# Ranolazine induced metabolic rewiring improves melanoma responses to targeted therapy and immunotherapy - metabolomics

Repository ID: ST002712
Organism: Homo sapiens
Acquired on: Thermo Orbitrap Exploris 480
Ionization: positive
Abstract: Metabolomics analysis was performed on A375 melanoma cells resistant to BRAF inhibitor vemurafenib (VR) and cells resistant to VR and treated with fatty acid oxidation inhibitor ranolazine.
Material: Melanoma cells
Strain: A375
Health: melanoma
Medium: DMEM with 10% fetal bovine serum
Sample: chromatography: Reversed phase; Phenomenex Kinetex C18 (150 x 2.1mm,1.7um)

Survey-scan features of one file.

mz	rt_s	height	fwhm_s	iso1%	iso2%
748.857	37	3.4e5	2	-	-
657.873	37	3.4e5	1	25	-
861.835	37	3.3e5	1	-	-
793.847	37	2.9e5	1	41	-
827.841	37	2.8e5	2	-	-
816.844	37	2.6e5	2	37	-
895.828	37	1.6e5	2	59	-
963.816	37	1.6e5	1	-	-
726.362	37	1.4e5	1	61	-
952.819	37	1.2e5	2	-	-
835.828	37	1.1e5	1	-	-
167.068	37	1.1e5	1	-	-
658.374	37	1.0e5	1	83	-
259.064	37	7.5e4	1	-	-
171.099	37	5.5e4	1	-	-
185.115	37	2.0e5	3	-	-
929.822	37	1.7e5	2	-	-
884.832	37	1.7e5	2	-	-
733.848	37	1.7e5	1	-	-
298.187	37	1.6e5	2	-	-
293.151	37	1.3e5	2	-	-
321.240	37	1.2e5	2	-	-
862.337	37	1.0e5	1	-	-
531.014	37	6.9e4	1	-	-
235.130	37	5.6e4	1	-	-
907.327	38	8.9e5	1	106	-
914.813	38	8.1e5	1	58	-
608.869	38	7.9e5	1	13	-
93.205	38	5.5e5	1	-	-
711.353	38	4.9e5	1	106	-
779.340	38	4.4e5	2	70	-
847.327	38	3.6e5	1	90	-
881.320	38	3.3e5	1	72	-
72.081	38	3.2e5	4	-	-
100.759	38	3.0e5	1	-	-
74.319	38	3.0e5	1	-	-
193.131	38	2.5e5	3	-	-
567.390	38	2.4e5	2	-	-
493.202	38	2.2e5	2	-	-
609.371	38	2.2e5	1	47	-
